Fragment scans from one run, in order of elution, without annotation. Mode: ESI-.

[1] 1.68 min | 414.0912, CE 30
abundant [> 30 %]: m/z 61.991, 97.970, 112.039, 144.012, 149.044
less abundant [10–30 %]: m/z 138.066

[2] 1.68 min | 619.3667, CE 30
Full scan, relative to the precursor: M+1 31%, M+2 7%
abundant [> 30 %]: m/z 592.355, 619.367
low abundance [≤ 10 %]: m/z 421.273, 532.335, 542.305, 542.320, 560.335

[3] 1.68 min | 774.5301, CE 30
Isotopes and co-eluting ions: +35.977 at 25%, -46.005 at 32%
abundant [> 30 %]: m/z 592.361, 619.365, 714.555, 774.533
less abundant [10–30 %]: m/z 327.224, 585.201
low abundance [≤ 10 %]: m/z 153.029

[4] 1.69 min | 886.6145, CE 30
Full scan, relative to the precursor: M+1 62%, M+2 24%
abundant [> 30 %]: m/z 782.607, 886.622
less abundant [10–30 %]: m/z 103.001, 826.654
low abundance [≤ 10 %]: m/z 75.008, 148.008, 697.507, 780.594, 782.541, 782.698, 812.529, 812.571

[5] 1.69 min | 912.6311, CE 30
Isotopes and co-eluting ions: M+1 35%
abundant [> 30 %]: m/z 723.510, 808.622, 912.638
less abundant [10–30 %]: m/z 103.002, 722.506
low abundance [≤ 10 %]: m/z 75.007, 143.036, 303.228, 721.175, 722.553, 723.575, 749.503, 750.533, 779.604, 782.613, 793.583, 862.551, 862.601, 886.600

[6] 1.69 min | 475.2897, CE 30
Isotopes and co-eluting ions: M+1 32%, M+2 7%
abundant [> 30 %]: m/z 393.236, 448.280
low abundance [≤ 10 %]: m/z 78.959, 152.993, 208.034, 239.232, 375.226, 475.283

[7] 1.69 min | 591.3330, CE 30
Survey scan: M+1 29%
abundant [> 30 %]: m/z 564.326, 591.332
low abundance [≤ 10 %]: m/z 393.241, 401.144, 504.301, 514.290, 532.298

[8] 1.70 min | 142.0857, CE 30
abundant [> 30 %]: m/z 79.960, 96.024
less abundant [10–30 %]: m/z 40.020, 124.017

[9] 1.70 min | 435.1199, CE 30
abundant [> 30 %]: m/z 129.018, 138.018, 170.045, 214.031
less abundant [10–30 %]: m/z 110.021, 246.067
low abundance [≤ 10 %]: m/z 41.999, 96.005, 110.031, 142.048, 142.054, 146.012, 216.083, 378.247

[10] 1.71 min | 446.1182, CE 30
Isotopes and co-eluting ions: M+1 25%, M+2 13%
abundant [> 30 %]: m/z 132.012
low abundance [≤ 10 %]: m/z 61.988, 132.086

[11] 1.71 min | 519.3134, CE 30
abundant [> 30 %]: m/z 283.260, 492.305
low abundance [≤ 10 %]: m/z 169.052, 208.034, 241.034, 283.228, 423.296, 437.249, 437.264, 437.288

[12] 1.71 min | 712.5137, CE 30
abundant [> 30 %]: m/z 532.143, 532.163, 532.470, 550.489, 608.185, 685.464, 685.504
less abundant [10–30 %]: m/z 283.258, 532.179

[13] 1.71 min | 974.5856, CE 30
abundant [> 30 %]: m/z 327.242, 464.336, 778.576, 811.522, 812.509, 855.553, 870.596, 974.586
less abundant [10–30 %]: m/z 102.999, 655.344

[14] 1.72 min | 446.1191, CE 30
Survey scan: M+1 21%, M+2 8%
abundant [> 30 %]: m/z 132.011
low abundance [≤ 10 %]: m/z 242.088, 257.052, 258.056

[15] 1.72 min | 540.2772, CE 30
abundant [> 30 %]: m/z 351.223
less abundant [10–30 %]: m/z 167.070
low abundance [≤ 10 %]: m/z 59.012, 83.046, 111.046, 112.040, 152.992, 153.057, 155.067, 169.081, 179.138, 195.139, 226.035, 303.219, 333.195, 351.119, 351.271

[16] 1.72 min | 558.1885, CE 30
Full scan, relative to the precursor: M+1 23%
abundant [> 30 %]: m/z 369.128
less abundant [10–30 %]: m/z 126.055
low abundance [≤ 10 %]: m/z 98.024, 156.065, 192.064, 198.033, 199.060, 199.079, 210.040, 212.054, 226.061, 226.074, 244.029, 244.084, 258.057, 258.095, 284.063, 295.079, 323.091, 326.115, 337.091, 337.110, 351.225, 393.241, 457.320

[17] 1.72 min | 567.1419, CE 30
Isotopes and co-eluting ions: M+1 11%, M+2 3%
abundant [> 30 %]: m/z 300.063, 442.088
less abundant [10–30 %]: m/z 126.058, 209.056, 253.043, 256.072, 378.211, 540.309
low abundance [≤ 10 %]: m/z 41.998, 96.015, 127.058, 139.999, 141.027, 142.049, 155.060, 163.013, 173.992, 177.027, 207.000, 223.070, 244.057, 251.098, 253.090, 253.126, 331.268, 378.078, 378.094, 378.167, 424.279, 440.700, 451.315

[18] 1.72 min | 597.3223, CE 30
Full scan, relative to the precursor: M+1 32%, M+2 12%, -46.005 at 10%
abundant [> 30 %]: m/z 301.215
less abundant [10–30 %]: m/z 253.092
low abundance [≤ 10 %]: m/z 257.226, 300.259, 301.357, 408.138

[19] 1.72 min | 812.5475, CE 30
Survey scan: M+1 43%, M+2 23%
abundant [> 30 %]: m/z 812.556
low abundance [≤ 10 %]: m/z 631.598, 632.580, 650.599, 697.524, 738.504, 752.527, 752.559, 785.542, 810.640

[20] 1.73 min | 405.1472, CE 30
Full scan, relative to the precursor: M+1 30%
abundant [> 30 %]: m/z 216.087
less abundant [10–30 %]: m/z 142.049
low abundance [≤ 10 %]: m/z 45.035, 68.050, 70.066, 84.082, 126.056, 144.102, 156.064, 172.095

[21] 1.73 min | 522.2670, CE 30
abundant [> 30 %]: m/z 333.203
less abundant [10–30 %]: m/z 271.200, 315.198
low abundance [≤ 10 %]: m/z 127.076, 152.993, 155.064, 155.069, 161.043, 185.079, 216.082, 235.137, 253.194, 271.217, 293.247, 297.185, 333.252, 393.232, 522.260

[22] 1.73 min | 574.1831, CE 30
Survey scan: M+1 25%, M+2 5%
abundant [> 30 %]: m/z 156.066, 185.044, 367.107, 385.122
less abundant [10–30 %]: m/z 61.989, 210.039, 226.071
low abundance [≤ 10 %]: m/z 112.017, 124.038, 138.056, 141.056, 142.050, 148.011, 152.037, 170.042, 196.023, 198.039, 208.058, 212.054, 222.075, 224.090, 244.081, 253.082, 260.064, 266.100, 275.196, 276.202, 277.213, 278.218, 307.049, 307.071, 331.088, 333.208, 342.121, 353.095, 385.157

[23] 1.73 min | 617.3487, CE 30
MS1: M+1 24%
abundant [> 30 %]: m/z 590.345, 617.351
low abundance [≤ 10 %]: m/z 75.011, 103.003, 419.249, 421.277, 488.290, 540.310, 540.333, 541.196, 558.308, 558.326, 588.457, 590.408

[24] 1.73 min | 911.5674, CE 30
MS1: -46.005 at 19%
abundant [> 30 %]: m/z 722.510
low abundance [≤ 10 %]: m/z 303.236, 720.214, 911.578

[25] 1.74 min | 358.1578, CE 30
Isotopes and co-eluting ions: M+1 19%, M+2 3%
abundant [> 30 %]: m/z 142.086
less abundant [10–30 %]: m/z 169.087
low abundance [≤ 10 %]: m/z 59.015, 71.015, 98.097, 107.061, 125.060, 125.096, 161.044, 169.049

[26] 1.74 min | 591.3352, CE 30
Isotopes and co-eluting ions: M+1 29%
abundant [> 30 %]: m/z 564.329, 591.337
low abundance [≤ 10 %]: m/z 393.235, 504.299, 514.289, 532.304, 552.326

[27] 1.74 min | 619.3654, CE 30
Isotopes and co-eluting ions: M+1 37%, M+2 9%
abundant [> 30 %]: m/z 592.359, 619.372
low abundance [≤ 10 %]: m/z 421.260, 421.278, 542.319, 560.333, 564.335

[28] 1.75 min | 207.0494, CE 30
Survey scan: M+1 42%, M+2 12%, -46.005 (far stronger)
abundant [> 30 %]: m/z 44.999, 59.015
less abundant [10–30 %]: m/z 103.957, 150.021

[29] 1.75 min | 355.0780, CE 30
abundant [> 30 %]: m/z 126.055, 319.227
less abundant [10–30 %]: m/z 112.019, 138.055, 148.041, 194.076, 337.228
low abundance [≤ 10 %]: m/z 41.998, 59.014, 61.987, 85.028, 94.029, 98.025, 103.001, 113.059, 120.047, 139.004, 141.015, 141.059, 147.047, 166.058, 185.049, 197.036, 210.040

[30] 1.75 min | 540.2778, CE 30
abundant [> 30 %]: m/z 351.218
low abundance [≤ 10 %]: m/z 59.016, 85.031, 99.043, 112.042, 115.034, 142.994, 149.098, 153.053, 155.071, 159.083, 169.085, 177.094, 179.145, 195.131, 205.157, 259.164, 271.207, 333.203, 396.266

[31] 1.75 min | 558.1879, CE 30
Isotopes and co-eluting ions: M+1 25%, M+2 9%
abundant [> 30 %]: m/z 369.127
less abundant [10–30 %]: m/z 126.055
low abundance [≤ 10 %]: m/z 112.043, 180.033, 184.062, 192.064, 199.060, 210.041, 212.056, 226.067, 244.029, 244.080, 258.061, 276.204, 291.061, 330.257, 337.100, 351.207, 369.074

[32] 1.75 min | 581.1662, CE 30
abundant [> 30 %]: m/z 142.049, 177.027, 223.071, 267.064, 392.099
less abundant [10–30 %]: m/z 302.114
low abundance [≤ 10 %]: m/z 112.038, 142.013, 149.038, 154.024, 170.042, 221.020, 235.066, 258.119, 267.090, 267.111, 346.099, 348.156, 369.126, 392.136

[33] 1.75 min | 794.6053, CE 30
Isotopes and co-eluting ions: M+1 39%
abundant [> 30 %]: m/z 794.603
low abundance [≤ 10 %]: m/z 119.033, 179.050, 614.531, 614.560, 632.552, 632.578, 726.534, 726.567, 730.957, 753.527, 753.556, 753.592

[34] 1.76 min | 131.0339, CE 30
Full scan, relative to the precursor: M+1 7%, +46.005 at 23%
abundant [> 30 %]: m/z 100.930

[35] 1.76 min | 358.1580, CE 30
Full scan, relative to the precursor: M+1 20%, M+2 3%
abundant [> 30 %]: m/z 142.087
less abundant [10–30 %]: m/z 169.049, 169.087
low abundance [≤ 10 %]: m/z 71.013, 98.097, 125.063, 125.094, 143.030

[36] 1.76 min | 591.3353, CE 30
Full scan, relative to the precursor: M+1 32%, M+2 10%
abundant [> 30 %]: m/z 564.326, 591.334
low abundance [≤ 10 %]: m/z 375.218, 393.239, 514.288, 532.303, 564.394

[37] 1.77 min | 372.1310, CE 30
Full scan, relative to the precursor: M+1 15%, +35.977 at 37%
abundant [> 30 %]: m/z 139.086, 151.040, 183.063
less abundant [10–30 %]: m/z 124.043, 156.063
low abundance [≤ 10 %]: m/z 59.013, 70.032, 71.014, 83.017, 89.027, 97.031, 107.049, 113.020, 139.053, 143.030, 156.074, 161.044, 161.052, 183.032, 212.051, 272.064

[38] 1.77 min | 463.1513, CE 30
abundant [> 30 %]: m/z 148.006, 274.088
less abundant [10–30 %]: m/z 120.010, 138.055, 149.008, 152.035, 199.057, 227.196, 242.063
low abundance [≤ 10 %]: m/z 59.015, 65.994, 70.030, 71.032, 110.026, 124.040, 138.015, 154.051, 166.050, 170.045, 170.080, 194.039, 197.042, 210.034, 230.029, 266.140

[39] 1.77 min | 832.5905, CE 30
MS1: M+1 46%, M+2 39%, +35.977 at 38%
abundant [> 30 %]: m/z 758.584, 794.604, 796.599, 796.626
less abundant [10–30 %]: m/z 728.562, 758.610, 780.554, 780.593, 782.574, 782.613, 791.543, 794.684, 800.525, 800.542
low abundance [≤ 10 %]: m/z 61.989, 103.005, 643.501, 796.560, 796.662

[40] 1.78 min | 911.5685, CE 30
abundant [> 30 %]: m/z 722.511
low abundance [≤ 10 %]: m/z 303.230, 810.640, 911.561

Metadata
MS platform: ABI Sciex 6600 TripleTOF
Preparation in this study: Frozen holobiont ground, extracted with methanol/acetonitrile/water (2:2:1), dried, reconstituted in acetonitrile/water; HILIC (BEH Amide) LC-MS/MS on TripleTOF 6600, IDA, positive and negative modes.
Method: HILIC, negative mode
Run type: pooled QC
Sample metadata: chromatography: HILIC; ACQUITY UPLC BEH Amide (100 x 2.1mm,1.7um); material: Holobiont; sample source: holobiont
Data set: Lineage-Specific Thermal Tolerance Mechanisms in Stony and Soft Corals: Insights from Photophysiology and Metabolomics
